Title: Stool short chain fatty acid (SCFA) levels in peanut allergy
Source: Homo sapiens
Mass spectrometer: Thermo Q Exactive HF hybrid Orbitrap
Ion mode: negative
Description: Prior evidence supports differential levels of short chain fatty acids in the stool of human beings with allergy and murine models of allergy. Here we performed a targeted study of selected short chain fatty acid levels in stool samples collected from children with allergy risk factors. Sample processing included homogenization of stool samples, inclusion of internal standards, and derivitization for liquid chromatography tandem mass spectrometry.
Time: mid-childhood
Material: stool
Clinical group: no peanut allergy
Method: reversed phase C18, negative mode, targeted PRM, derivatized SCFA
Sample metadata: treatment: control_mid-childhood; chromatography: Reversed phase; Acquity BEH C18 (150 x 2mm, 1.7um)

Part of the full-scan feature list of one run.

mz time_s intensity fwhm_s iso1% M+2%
352.1269 404 6.4e3 2 - -
450.0752 404 5.2e3 2 - -
475.8605 404 5.2e3 4 - -
198.9223 404 5.9e3 3 - -
199.8992 405 1.2e4 5 - -
166.0138 405 5.9e3 4 - -
172.8674 405 5.5e3 6 - -
235.8614 405 1.2e4 11 - -
249.9051 405 7.5e3 12 - -
292.8707 405 5.3e3 1 - -
174.9141 405 2.4e4 11 - -
180.9291 405 1.2e4 11 - -
438.8747 405 7.7e3 37 - -
171.0194 405 7.2e3 36 - -
189.1128 405 5.7e3 2 - -
290.8739 405 5.4e3 6 - -
209.0793 406 2.8e4 17 - -
182.9212 406 1.5e4 10 - -
154.0138 406 1.1e4 4 - -
165.9300 406 5.3e3 5 - -
243.1239 406 5.1e3 7 - -
395.9092 406 1.5e4 68 - -
364.1998 406 8.2e3 2 - -
174.9965 406 2.4e4 10 - -
292.1308 406 2.2e4 3 - -
277.0673 406 1.1e4 8 - -
355.1266 406 6.7e3 3 - -
348.8597 406 6.2e3 2 - -
181.0157 406 1.1e4 10 - -
319.1051 407 3.2e4 3 14 -
471.2032 407 7.7e3 2 - -
287.9131 407 5.4e3 14 - -
318.1058 407 1.8e4 5 - -
180.8124 407 7.0e3 10 - -
320.1028 407 7.0e3 3 - -
158.8923 407 6.2e3 4 - -
492.8065 407 5.2e3 2 - -
314.8744 407 8.5e3 2 - -
379.0200 407 6.2e3 4 - -
350.1167 407 9.6e3 6 - -
242.8757 407 6.8e3 15 - -
343.8941 408 5.4e3 7 - -
255.0853 408 5.3e3 3 - -
199.8992 408 8.7e3 2 - -
230.9000 408 8.3e3 62 - -
271.9248 408 6.0e3 6 - -
443.8318 408 5.8e3 6 - -
169.0864 408 5.3e3 5 - -
234.9342 409 6.6e3 4 - -
360.1400 409 2.1e4 3 - -
299.0829 409 1.3e4 4 - -
420.1172 409 5.5e3 2 - -
415.8673 409 5.4e3 11 - -
423.8435 409 5.4e3 5 - -
236.0869 409 3.2e4 3 - -
357.1211 409 2.8e4 3 - -
215.8683 409 2.8e4 61 - -
174.9153 409 2.0e4 7 - -
217.8654 409 1.8e4 63 - -
228.9636 409 7.6e3 24 - -
396.8825 409 5.8e3 5 - -
180.9291 409 9.1e3 5 - -
163.8967 409 7.9e3 25 - -
156.9151 409 6.1e3 3 - -
165.0299 410 1.3e4 3 - -
252.0628 410 1.3e4 4 - -
342.1060 410 1.1e4 2 - -
356.1370 410 9.7e3 2 - -
296.0640 410 6.9e3 2 - -
280.0079 410 5.8e3 11 - -
220.9127 410 5.5e3 3 - -
207.0602 411 1.3e4 3 - -
489.8302 411 6.5e3 16 - -
317.8926 411 6.1e3 7 - -
345.8647 411 5.8e3 10 - -
216.9371 411 5.5e3 17 - -
347.0982 411 5.3e3 2 - -
174.9969 411 2.4e4 4 - -
233.0680 411 2.2e4 3 - -
279.0739 411 1.3e4 3 - -
407.8728 411 9.1e3 11 - -
237.9077 411 6.3e3 31 - -
237.8976 411 5.1e3 7 - -
366.9314 411 8.1e3 20 - -
334.1415 411 7.3e3 2 - -
308.9075 411 5.7e3 7 - -
237.9562 411 5.2e3 9 - -
314.8744 411 7.0e3 1 - -
192.9323 411 7.0e3 7 - -
209.0796 412 2.7e4 2 - -
280.1135 412 1.0e4 3 - -
235.8631 412 1.0e4 5 - -
396.1683 412 8.6e3 2 - -
244.9398 412 8.2e3 63 - -
333.8953 412 7.1e3 10 - -
380.0564 412 1.7e4 3 - -
320.8914 412 9.2e3 2 - -
252.9037 412 1.8e4 19 - -
246.8866 412 1.5e4 25 - -
181.0161 412 1.4e4 5 - -
154.8977 412 1.2e4 15 - -
314.9245 413 1.8e4 2 - -
235.9908 413 1.6e4 5 - -
401.9262 413 1.9e4 2 - -
222.9616 413 1.3e4 3 - -
337.9696 413 3.1e4 5 - -
224.9213 413 1.5e4 3 - -
297.1367 414 2.7e4 6 - -
383.0175 414 2.1e4 4 - -
252.0751 414 2.4e4 4 - -
197.1089 414 2.3e4 5 - -
296.0891 414 2.1e4 4 - -
320.0239 414 1.9e4 4 - -
385.9397 414 1.7e4 2 - -
298.9439 414 2.7e4 34 - -
282.9368 414 2.6e4 5 - -
487.9854 414 2.6e4 4 - -
488.8952 414 9.9e3 4 - -
289.1206 415 3.2e4 4 - -
169.0914 415 2.9e4 4 - -
174.9138 415 2.7e4 2 - -
356.0319 415 2.7e4 4 - -
388.8747 415 2.7e4 5 - -
311.0814 415 2.6e4 4 - -
258.1037 415 2.4e4 5 - -
424.0196 415 2.3e4 6 - -
339.9664 415 1.7e4 6 - -
154.9179 415 1.3e4 4 - -
171.0269 415 3.2e4 132 - -
208.0192 415 3.2e4 1 - -
246.9654 415 2.7e4 4 - -
359.0355 415 2.6e4 5 - -
277.0971 415 2.2e4 5 - -
349.9953 415 2.1e4 4 - -
462.1872 415 2.0e4 3 - -
310.9987 415 1.8e4 6 - -
204.9664 415 1.6e4 6 - -
305.0009 415 1.5e4 3 - -
352.1317 415 1.3e4 5 - -
313.9906 415 2.8e4 6 - -
415.9860 415 2.7e4 5 - -
227.0925 415 1.7e4 34 - -
275.0940 416 3.3e4 5 - -
174.9968 416 2.9e4 5 - -
349.0795 416 2.5e4 4 - -
308.9167 416 2.5e4 62 - -
331.0404 416 2.3e4 4 - -
288.9536 416 1.9e4 6 - -
211.0917 416 3.0e4 4 - -
244.9480 416 2.7e4 5 - -
292.9871 416 1.8e4 4 - -
327.9743 416 1.6e4 2 - -
180.9297 416 1.5e4 8 - -
305.9180 416 1.4e4 67 - -
232.9319 416 1.9e4 66 - -
252.9968 417 2.3e4 2 - -
286.9085 417 1.4e4 68 - -
314.9245 417 1.4e4 7 - -
152.0457 417 1.1e4 3 - -
385.9396 417 1.1e4 5 - -
194.9883 417 1.0e4 7 - -
174.9144 417 2.4e4 4 - -
460.1588 417 2.0e4 2 - -
165.0663 417 2.0e4 3 - -
210.9836 417 1.8e4 4 - -
316.8878 417 1.6e4 2 - -
459.1652 417 1.6e4 2 - -
246.9654 417 1.4e4 65 - -
339.8851 417 1.2e4 3 - -
375.8442 417 1.2e4 21 - -
180.8124 417 8.6e3 11 - -
160.8920 417 8.4e3 18 - -
417.1537 417 1.8e4 1 - -
343.8676 417 1.4e4 65 - -
298.1048 417 1.4e4 3 - -
453.1305 417 1.2e4 2 - -
176.8167 418 2.4e4 11 - -
218.3210 418 1.6e4 1 - -
405.8770 418 1.4e4 1 - -
157.0499 418 1.1e4 14 - -
342.9481 418 9.7e3 4 - -
305.9718 418 1.6e4 3 - -
324.8828 418 9.2e3 15 - -
233.9468 418 1.9e4 64 - -
307.8910 418 1.7e4 66 - -
199.8988 418 1.3e4 2 - -
301.9347 418 9.3e3 45 - -
287.9994 418 1.6e4 3 - -
200.9329 418 1.2e4 37 - -
223.9018 418 1.0e4 3 - -
482.8781 418 8.6e3 13 - -
219.9499 418 5.8e3 12 - -
342.9669 419 1.4e4 4 - -
289.9974 419 1.2e4 3 - -
273.9238 419 1.0e4 2 - -
199.9394 419 8.8e3 3 - -
243.0116 419 8.1e3 12 - -
226.9276 419 8.0e3 42 - -
307.9695 419 7.5e3 2 - -
151.0393 419 7.4e3 6 - -
